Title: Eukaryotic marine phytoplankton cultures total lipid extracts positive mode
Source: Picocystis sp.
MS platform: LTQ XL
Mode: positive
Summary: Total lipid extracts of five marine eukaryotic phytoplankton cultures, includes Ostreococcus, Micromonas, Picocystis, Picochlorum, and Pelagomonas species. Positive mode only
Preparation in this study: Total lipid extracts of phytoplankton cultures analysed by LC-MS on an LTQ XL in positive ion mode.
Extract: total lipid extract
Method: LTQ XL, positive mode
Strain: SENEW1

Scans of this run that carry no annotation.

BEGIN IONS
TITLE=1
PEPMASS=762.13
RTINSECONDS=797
583.377 100
335.223 64
565.376 22
727.305 13
491.363 12
337.300 10
305.274 5
473.290 5
745.075 3
509.434 3
END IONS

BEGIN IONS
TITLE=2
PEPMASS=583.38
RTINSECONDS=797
565.415 100
491.438 84
473.277 26
335.148 20
509.395 20
337.337 11
547.395 9
381.233 7
527.382 6
231.218 6
END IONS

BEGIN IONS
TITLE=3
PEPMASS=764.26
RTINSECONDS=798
584.361 100
583.386 98
335.190 86
336.235 32
565.386 22
566.335 20
727.346 15
728.350 13
337.253 12
491.332 11
END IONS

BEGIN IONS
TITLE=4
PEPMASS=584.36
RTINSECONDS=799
565.351 100
491.357 71
566.313 68
492.419 55
473.361 29
474.392 23
335.267 23
509.326 19
510.339 10
229.128 9
END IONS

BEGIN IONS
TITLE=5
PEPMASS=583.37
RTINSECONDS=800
565.372 100
491.312 52
473.334 21
335.215 18
509.348 17
566.377 16
492.347 11
337.223 10
231.070 8
229.103 7
END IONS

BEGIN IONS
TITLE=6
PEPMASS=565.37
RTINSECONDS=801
491.345 100
473.374 57
509.366 45
547.329 24
492.337 18
474.317 12
335.348 11
429.430 6
529.419 6
353.344 6
END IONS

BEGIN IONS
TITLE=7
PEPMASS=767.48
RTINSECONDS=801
489.241 100
519.244 61
490.185 24
520.320 17
587.464 7
588.433 2
586.528 2
749.186 1
569.475 1
335.293 1
END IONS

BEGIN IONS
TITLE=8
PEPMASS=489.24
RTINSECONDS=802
243.058 100
241.034 65
185.057 28
327.220 24
385.284 20
271.244 14
259.171 13
394.207 13
353.409 9
381.361 8
END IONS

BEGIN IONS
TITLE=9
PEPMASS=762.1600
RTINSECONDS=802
583.374 100
335.245 63
565.459 22
491.360 12
727.402 11
337.239 10
305.161 5
473.438 5
745.086 4
231.228 3
END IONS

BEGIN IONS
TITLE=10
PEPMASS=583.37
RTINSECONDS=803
565.351 100
491.375 83
473.451 26
509.344 25
335.297 21
337.332 11
499.287 10
231.168 8
547.415 6
527.492 6
END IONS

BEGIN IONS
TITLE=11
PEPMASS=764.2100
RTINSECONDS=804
583.383 100
335.218 72
584.378 58
565.420 20
336.198 19
727.330 17
566.380 13
337.316 11
491.298 10
728.335 8
END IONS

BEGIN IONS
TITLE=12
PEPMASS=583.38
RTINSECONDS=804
565.381 100
491.364 82
566.453 39
492.479 32
509.402 24
473.427 23
335.204 22
510.435 11
337.279 11
474.427 10
END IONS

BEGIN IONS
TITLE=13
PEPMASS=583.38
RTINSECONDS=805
565.348 100
491.319 49
566.345 24
335.229 21
473.348 20
509.466 15
492.462 13
231.130 10
337.196 10
229.112 7
END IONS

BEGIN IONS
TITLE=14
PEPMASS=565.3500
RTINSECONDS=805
491.351 100
473.486 45
509.382 33
547.464 20
492.420 13
474.368 10
529.523 7
510.394 7
481.474 6
307.092 6
END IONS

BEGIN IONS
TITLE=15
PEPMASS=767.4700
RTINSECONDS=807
489.212 100
519.318 64
490.282 23
520.368 13
587.414 6
586.701 2
588.440 1
569.521 1
END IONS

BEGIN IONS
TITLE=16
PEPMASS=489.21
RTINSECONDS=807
242.976 100
241.065 95
185.046 64
270.997 39
203.131 27
421.229 23
244.104 22
327.038 19
321.214 17
399.202 16
END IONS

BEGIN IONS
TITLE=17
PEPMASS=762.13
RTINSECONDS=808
583.403 100
335.245 60
565.395 21
491.353 11
727.279 11
337.243 9
473.366 4
305.220 4
745.177 3
231.104 3
END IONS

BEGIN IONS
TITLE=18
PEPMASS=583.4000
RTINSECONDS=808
565.398 100
491.438 66
473.391 30
509.352 25
335.283 23
337.342 10
231.191 7
555.344 7
365.254 7
229.202 6
END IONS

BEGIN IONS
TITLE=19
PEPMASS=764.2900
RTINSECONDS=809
584.426 100
335.206 67
583.404 66
336.256 33
566.460 22
565.379 14
728.362 14
337.255 12
727.363 11
492.406 9
END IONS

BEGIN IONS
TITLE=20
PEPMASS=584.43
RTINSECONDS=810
566.416 100
565.442 88
491.321 65
492.351 64
335.203 31
509.393 30
473.316 26
474.319 21
336.345 14
510.396 13
END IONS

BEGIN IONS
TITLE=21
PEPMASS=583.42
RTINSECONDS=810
565.361 100
491.382 48
335.240 22
473.290 22
566.371 19
509.401 14
492.344 12
337.277 12
231.188 6
229.094 6
END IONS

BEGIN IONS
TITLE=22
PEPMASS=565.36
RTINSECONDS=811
491.318 100
509.348 49
473.409 38
547.383 13
510.293 11
492.217 11
335.228 7
474.453 7
529.408 6
469.388 6
END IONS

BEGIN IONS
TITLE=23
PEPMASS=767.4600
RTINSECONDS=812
489.245 100
519.270 61
490.195 23
520.279 14
587.367 7
569.565 2
588.417 2
END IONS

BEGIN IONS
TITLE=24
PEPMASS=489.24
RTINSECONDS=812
243.280 100
327.218 46
241.004 44
271.078 43
472.405 23
386.334 23
260.126 21
185.060 19
258.982 18
202.950 18
END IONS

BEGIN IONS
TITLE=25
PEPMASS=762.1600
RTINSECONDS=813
583.386 100
335.219 61
565.357 23
727.311 12
491.396 11
337.246 10
305.236 5
473.343 4
745.319 3
509.414 3
END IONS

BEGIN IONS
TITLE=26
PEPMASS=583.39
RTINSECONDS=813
565.329 100
491.418 87
473.452 30
335.325 21
509.315 21
337.275 8
231.227 8
407.396 7
527.549 7
353.235 6
END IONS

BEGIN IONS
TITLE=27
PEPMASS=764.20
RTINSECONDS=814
583.393 100
335.207 76
584.369 59
336.223 23
565.327 21
727.323 18
566.456 12
491.298 11
337.242 11
728.416 9
END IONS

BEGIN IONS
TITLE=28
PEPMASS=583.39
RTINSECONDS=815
565.398 100
491.314 67
566.455 37
492.360 34
473.318 23
335.308 22
509.341 21
337.330 12
510.330 12
527.348 11
END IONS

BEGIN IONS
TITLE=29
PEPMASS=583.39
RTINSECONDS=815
565.391 100
491.347 57
566.352 22
473.365 21
335.240 21
509.368 15
492.361 13
337.271 11
231.138 11
229.083 8
END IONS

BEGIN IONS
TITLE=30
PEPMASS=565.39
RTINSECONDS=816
491.335 100
473.339 49
509.378 39
492.353 21
547.444 15
529.356 10
474.369 9
510.274 7
335.152 7
253.210 6
END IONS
